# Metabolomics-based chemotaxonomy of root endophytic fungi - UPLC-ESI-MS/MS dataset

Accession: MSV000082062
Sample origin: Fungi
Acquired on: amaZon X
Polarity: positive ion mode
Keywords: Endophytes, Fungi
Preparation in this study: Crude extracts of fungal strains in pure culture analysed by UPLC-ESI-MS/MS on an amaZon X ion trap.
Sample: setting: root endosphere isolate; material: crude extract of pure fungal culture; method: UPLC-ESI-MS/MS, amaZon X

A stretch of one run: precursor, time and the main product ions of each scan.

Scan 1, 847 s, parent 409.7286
S >50% | 285.122
M 15-50% | 162.001 / 190.064 / 203.106 / 269.156 / 283.093 / 339.170 / 353.253 / 391.187 / 393.324

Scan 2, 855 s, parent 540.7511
S >50% | 284.274
M 15-50% | 285.302
W <15% | 256.266 / 270.248 / 282.324 / 300.182 / 311.337 / 327.132 / 522.416 / 523.321

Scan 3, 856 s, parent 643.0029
S >50% | 485.372
M 15-50% | 486.342 / 625.285
W <15% | 369.230 / 501.275 / 575.587 / 599.281 / 624.428 / 626.421 / 641.250

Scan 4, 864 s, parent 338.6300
S >50% | 303.274 / 321.276
M 15-50% | 304.312 / 322.247
W <15% | 135.122 / 149.125 / 191.176 / 226.153 / 254.270 / 282.252

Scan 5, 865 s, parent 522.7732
S >50% | 270.324 / 298.344
M 15-50% | 271.309 / 409.215
W <15% | 255.034 / 369.229 / 463.304 / 464.256 / 503.268 / 504.358

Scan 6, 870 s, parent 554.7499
S >50% | 298.290
M 15-50% | 299.283 / 300.222
W <15% | 270.261 / 282.248 / 301.268 / 328.338 / 536.541 / 537.545 / 538.409

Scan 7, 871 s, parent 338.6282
S >50% | 303.262 / 321.309
M 15-50% | 135.177 / 322.253
W <15% | 121.161 / 125.082 / 226.096 / 247.165 / 268.171 / 304.285

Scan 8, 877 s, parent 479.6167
S >50% | 197.070
W <15% | 239.095 / 283.077 / 327.366 / 391.960 / 434.263 / 437.237 / 451.241 / 457.312 / 468.772

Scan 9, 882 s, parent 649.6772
S >50% | 509.352
M 15-50% | 491.336 / 510.353
W <15% | 303.197 / 304.166 / 369.178 / 371.211 / 492.359 / 511.366 / 631.318

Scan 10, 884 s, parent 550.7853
S >50% | 298.345
M 15-50% | 299.345 / 465.124 / 491.306 / 533.181 / 535.345
W <15% | 294.252 / 393.065 / 411.322 / 425.205

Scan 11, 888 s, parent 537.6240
S >50% | 255.136
M 15-50% | 491.355
W <15% | 197.121 / 213.075 / 256.111 / 299.241 / 479.439 / 492.322

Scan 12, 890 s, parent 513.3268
S >50% | 255.118
M 15-50% | 255.230 / 283.324 / 323.284 / 328.099 / 427.178 / 464.697 / 469.974 / 495.354 / 511.205

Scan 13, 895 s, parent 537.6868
S >50% | 255.119
W <15% | 197.074 / 213.062 / 256.188 / 266.178 / 419.132 / 491.389 / 492.321 / 497.151 / 521.251

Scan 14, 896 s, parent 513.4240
S >50% | 256.304 / 323.232
M 15-50% | 283.228 / 327.157 / 401.366 / 496.273 / 497.299
W <15% | 232.210 / 365.147 / 495.163

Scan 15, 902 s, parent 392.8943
S >50% | 173.066 / 265.106 / 266.133
M 15-50% | 267.108 / 309.256
W <15% | 149.031 / 195.078 / 251.173 / 335.197 / 351.201

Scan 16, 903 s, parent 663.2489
S >50% | 543.332 / 551.247
M 15-50% | 336.143 / 489.285 / 495.248 / 507.342 / 509.298 / 549.186 / 619.312 / 661.397

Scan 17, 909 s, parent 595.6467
S >50% | 313.177
M 15-50% | 255.153 / 271.100
W <15% | 213.133 / 256.199 / 272.087 / 314.184

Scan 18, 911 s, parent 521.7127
S >50% | 461.323 / 462.345
M 15-50% | 239.081
W <15% | 238.796 / 240.077 / 381.322 / 463.218 / 481.409 / 503.300 / 504.383

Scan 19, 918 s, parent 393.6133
S >50% | 173.058
M 15-50% | 134.110 / 171.015 / 213.098
W <15% | 174.004 / 199.125 / 235.146 / 239.108 / 267.107 / 323.250

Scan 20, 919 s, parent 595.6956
S >50% | 313.147
M 15-50% | 255.109 / 271.107 / 314.171
W <15% | 212.988 / 256.166 / 441.315 / 509.217 / 577.197 / 578.210

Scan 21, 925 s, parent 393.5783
S >50% | 268.140
M 15-50% | 267.173 / 269.155 / 335.280
W <15% | 199.116 / 211.128 / 213.113 / 251.178 / 309.244 / 375.294

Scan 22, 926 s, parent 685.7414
S >50% | 271.147 / 370.990 / 466.116 / 478.992 / 515.304 / 555.147 / 601.178 / 616.491 / 651.335 / 668.115

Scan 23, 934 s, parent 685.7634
S >50% | 429.286 / 465.272 / 467.178 / 554.397 / 599.330 / 638.117 / 640.363 / 641.318
M 15-50% | 215.053 / 339.273

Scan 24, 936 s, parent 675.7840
S >50% | 657.373
M 15-50% | 336.060 / 350.175 / 564.286 / 601.360 / 615.553 / 628.773 / 638.379 / 653.991 / 658.413

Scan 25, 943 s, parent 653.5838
S >50% | 371.226
M 15-50% | 271.091 / 313.147 / 329.127
W <15% | 314.229 / 317.070 / 372.149 / 462.334 / 517.148 / 644.303

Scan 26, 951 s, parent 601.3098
S >50% | 349.179 / 599.368
M 15-50% | 350.269 / 459.294 / 483.358
W <15% | 450.272 / 523.391 / 545.324 / 561.245 / 592.040

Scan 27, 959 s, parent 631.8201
S >50% | 491.319
M 15-50% | 351.192 / 492.266 / 493.402
W <15% | 303.110 / 494.405 / 513.209 / 586.277 / 587.282 / 613.376

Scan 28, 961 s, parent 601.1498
S >50% | 599.252
M 15-50% | 561.269
W <15% | 309.241 / 319.199 / 349.154 / 452.272 / 483.262 / 546.806 / 583.418 / 584.354

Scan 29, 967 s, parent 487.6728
S >50% | 445.176
M 15-50% | 441.227
W <15% | 305.114 / 315.153 / 331.025 / 429.213 / 437.241 / 446.225 / 447.173 / 448.366

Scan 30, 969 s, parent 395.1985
S >50% | 269.177 / 375.228 / 377.029 / 377.297
M 15-50% | 175.147 / 268.151 / 271.135 / 283.210 / 293.191 / 376.325

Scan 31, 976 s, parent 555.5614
S >50% | 519.339
M 15-50% | 520.327
W <15% | 270.261 / 326.240 / 327.124 / 371.225 / 461.358 / 521.314 / 528.363 / 537.838

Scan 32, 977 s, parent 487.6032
S >50% | 445.235
M 15-50% | 446.263
W <15% | 198.991 / 305.062 / 305.202 / 307.064 / 429.368 / 433.272 / 441.053 / 441.337

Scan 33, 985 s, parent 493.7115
S >50% | 381.224
M 15-50% | 269.113 / 382.234
W <15% | 261.248 / 383.318 / 437.240 / 475.401

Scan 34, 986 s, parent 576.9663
S >50% | 575.387
M 15-50% | 295.146 / 535.327
W <15% | 237.071 / 368.202 / 393.148 / 394.308 / 533.306 / 536.306 / 559.299

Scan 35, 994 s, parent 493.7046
S >50% | 381.264
M 15-50% | 269.054 / 438.147 / 446.660 / 462.428 / 475.138
W <15% | 341.180 / 399.084 / 417.022 / 452.272

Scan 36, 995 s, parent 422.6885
S >50% | 336.234
M 15-50% | 134.113 / 337.227
W <15% | 148.013 / 195.048 / 239.130 / 296.162 / 324.125 / 350.268 / 407.217

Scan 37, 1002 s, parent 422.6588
S >50% | 336.234
M 15-50% | 134.092 / 337.225
W <15% | 148.082 / 296.207 / 322.271 / 338.318 / 350.216 / 351.268 / 377.199

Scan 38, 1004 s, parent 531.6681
S >50% | 349.110 / 485.262 / 486.164 / 489.178 / 490.180
M 15-50% | 349.292 / 358.989 / 451.334 / 487.237 / 491.251

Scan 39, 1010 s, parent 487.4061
S >50% | 445.183
M 15-50% | 305.064 / 441.204
W <15% | 183.147 / 199.178 / 227.200 / 356.147 / 430.303 / 442.462 / 446.175

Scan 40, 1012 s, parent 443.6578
S >50% | 221.022 / 260.912 / 261.110 / 262.198 / 265.147 / 399.212 / 400.090
M 15-50% | 331.240 / 425.085 / 426.272

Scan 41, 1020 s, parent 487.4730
S >50% | 445.235
M 15-50% | 305.201
W <15% | 245.182 / 315.195 / 320.209 / 346.116 / 407.118 / 441.182 / 446.199 / 470.384

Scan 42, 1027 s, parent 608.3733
S >50% | 467.319 / 468.374
M 15-50% | 351.155 / 479.741
W <15% | 268.866 / 350.209 / 355.057 / 454.210 / 509.091 / 572.022

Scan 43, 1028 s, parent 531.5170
S >50% | 489.246
M 15-50% | 313.084 / 335.129 / 349.169 / 388.149 / 410.272 / 451.365 / 489.377 / 490.200 / 491.209

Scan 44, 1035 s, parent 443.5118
S >50% | 261.073
M 15-50% | 270.981 / 316.179 / 336.272 / 337.131 / 397.213 / 399.309 / 425.773 / 427.228 / 427.375

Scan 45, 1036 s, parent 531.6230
S >50% | 349.160 / 489.180
M 15-50% | 253.054 / 268.198 / 319.172 / 331.193 / 346.930 / 399.179 / 485.161 / 515.394

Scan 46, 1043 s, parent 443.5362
S >50% | 217.147 / 261.050 / 344.680 / 426.097
M 15-50% | 316.242 / 333.897 / 337.022 / 379.210 / 380.147 / 424.491

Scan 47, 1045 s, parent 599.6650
S >50% | 415.247 / 533.368 / 553.335 / 580.428 / 581.380
M 15-50% | 357.241 / 525.056 / 531.230 / 536.185 / 582.513

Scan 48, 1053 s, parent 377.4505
S >50% | 227.106 / 251.243 / 253.138 / 293.224
M 15-50% | 171.116 / 241.081 / 283.261 / 294.118 / 297.231 / 307.107

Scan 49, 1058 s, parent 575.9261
S >50% | 455.343
M 15-50% | 233.102 / 239.140 / 245.261 / 319.212 / 461.258 / 533.266 / 535.245 / 541.412 / 573.648

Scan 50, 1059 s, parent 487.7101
S >50% | 445.252
M 15-50% | 305.169 / 446.264
W <15% | 391.085 / 427.335 / 441.363 / 441.713 / 447.169 / 471.180 / 485.553

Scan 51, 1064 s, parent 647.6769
S >50% | 441.261
M 15-50% | 347.150 / 385.202 / 442.256 / 591.331 / 592.304
W <15% | 234.993 / 291.051 / 329.139 / 386.181

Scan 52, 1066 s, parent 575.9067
S >50% | 319.269 / 321.243 / 417.316 / 529.215 / 531.235
M 15-50% | 263.235 / 326.089 / 331.087 / 394.159 / 552.719

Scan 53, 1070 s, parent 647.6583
S >50% | 441.253 / 591.322
M 15-50% | 329.120 / 347.147 / 385.214 / 442.278 / 592.355
W <15% | 234.988 / 291.092 / 386.192

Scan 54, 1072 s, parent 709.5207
S >50% | 693.288 / 695.291
M 15-50% | 653.196 / 663.403 / 694.293
W <15% | 571.155 / 637.237 / 655.225 / 664.392 / 707.405

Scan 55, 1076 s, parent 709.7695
S >50% | 693.285 / 695.288
M 15-50% | 653.283 / 694.272
W <15% | 571.175 / 654.223 / 655.327 / 662.304 / 663.400 / 664.311

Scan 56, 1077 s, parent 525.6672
S >50% | 445.213 / 515.585
M 15-50% | 327.227 / 427.212 / 446.188 / 466.825 / 480.057 / 495.501 / 499.194 / 518.454

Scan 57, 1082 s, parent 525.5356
S >50% | 445.270 / 467.302
M 15-50% | 327.103 / 409.255 / 411.898 / 446.262 / 505.834 / 507.682 / 510.304 / 523.612

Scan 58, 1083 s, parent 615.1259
S >50% | 349.126 / 523.433 / 533.268 / 534.193 / 541.472 / 597.380 / 598.370 / 613.150
M 15-50% | 446.179 / 532.196

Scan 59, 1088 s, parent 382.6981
S >50% | 283.957 / 301.878
M 15-50% | 283.026 / 284.828 / 299.988 / 302.981 / 319.387 / 325.862 / 326.757
W <15% | 327.653

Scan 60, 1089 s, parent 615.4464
S >50% | 534.244 / 557.991 / 597.424 / 598.481
M 15-50% | 457.116 / 491.260 / 516.073 / 523.484 / 587.932 / 591.773

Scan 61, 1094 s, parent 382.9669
S >50% | 217.272 / 283.065 / 283.991 / 300.942 / 301.871 / 303.303 / 304.229
M 15-50% | 299.995 / 305.094 / 305.342

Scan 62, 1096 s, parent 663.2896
S >50% | 543.435 / 551.242 / 607.337
M 15-50% | 336.027 / 495.103 / 544.321 / 552.210 / 565.398 / 619.343 / 647.290

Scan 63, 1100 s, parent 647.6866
S >50% | 441.270 / 591.292
M 15-50% | 329.107 / 347.138 / 348.132 / 385.235 / 527.266 / 529.431 / 601.945 / 605.230

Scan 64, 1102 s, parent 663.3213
S >50% | 543.298 / 551.253 / 607.244
M 15-50% | 336.219 / 495.209 / 496.263 / 549.333 / 583.492 / 607.405 / 608.358

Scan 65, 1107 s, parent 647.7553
S >50% | 441.241
M 15-50% | 329.110 / 347.149 / 385.108 / 442.349 / 591.260 / 592.362
W <15% | 235.039 / 386.146 / 635.184

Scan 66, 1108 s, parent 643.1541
S >50% | 454.273 / 472.158 / 561.296
M 15-50% | 302.022 / 395.152 / 542.743 / 544.557 / 550.897 / 583.365 / 599.181

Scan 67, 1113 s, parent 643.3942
S >50% | 361.277 / 402.241 / 472.216 / 533.272 / 549.742 / 619.960 / 623.461
M 15-50% | 550.803 / 626.459 / 639.175

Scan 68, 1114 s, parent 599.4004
S >50% | 510.209 / 552.428 / 553.935 / 556.178 / 575.992 / 581.075 / 582.198 / 590.147
M 15-50% | 526.945 / 579.902

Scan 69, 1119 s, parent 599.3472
S >50% | 331.053 / 458.710 / 524.803 / 551.553 / 555.376 / 576.678 / 581.164 / 581.433 / 582.129 / 596.897

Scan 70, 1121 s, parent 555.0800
S >50% | 326.163 / 476.532 / 514.054
M 15-50% | 456.248 / 473.270 / 477.464 / 494.054 / 514.965 / 533.506 / 535.862

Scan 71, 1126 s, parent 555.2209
S >50% | 230.053 / 344.147 / 391.022 / 402.835 / 464.172 / 491.195 / 497.178 / 517.431 / 526.494 / 546.178

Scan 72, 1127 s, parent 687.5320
S >50% | 449.144 / 640.569 / 667.759 / 669.081 / 669.371 / 669.624
M 15-50% | 246.022 / 595.972 / 607.178 / 668.031

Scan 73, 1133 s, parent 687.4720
S >50% | 427.116 / 598.084 / 614.928 / 671.803
M 15-50% | 428.991 / 430.022 / 619.209 / 653.740 / 670.025 / 685.304

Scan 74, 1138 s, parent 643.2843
S >50% | 178.147 / 259.053 / 285.085 / 362.209 / 553.956 / 555.241 / 568.209 / 595.691 / 598.278 / 626.761

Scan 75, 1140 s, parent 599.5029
S >50% | 309.084 / 371.178 / 428.178 / 479.272 / 522.897 / 538.554 / 541.660 / 570.262
M 15-50% | 377.209 / 516.584
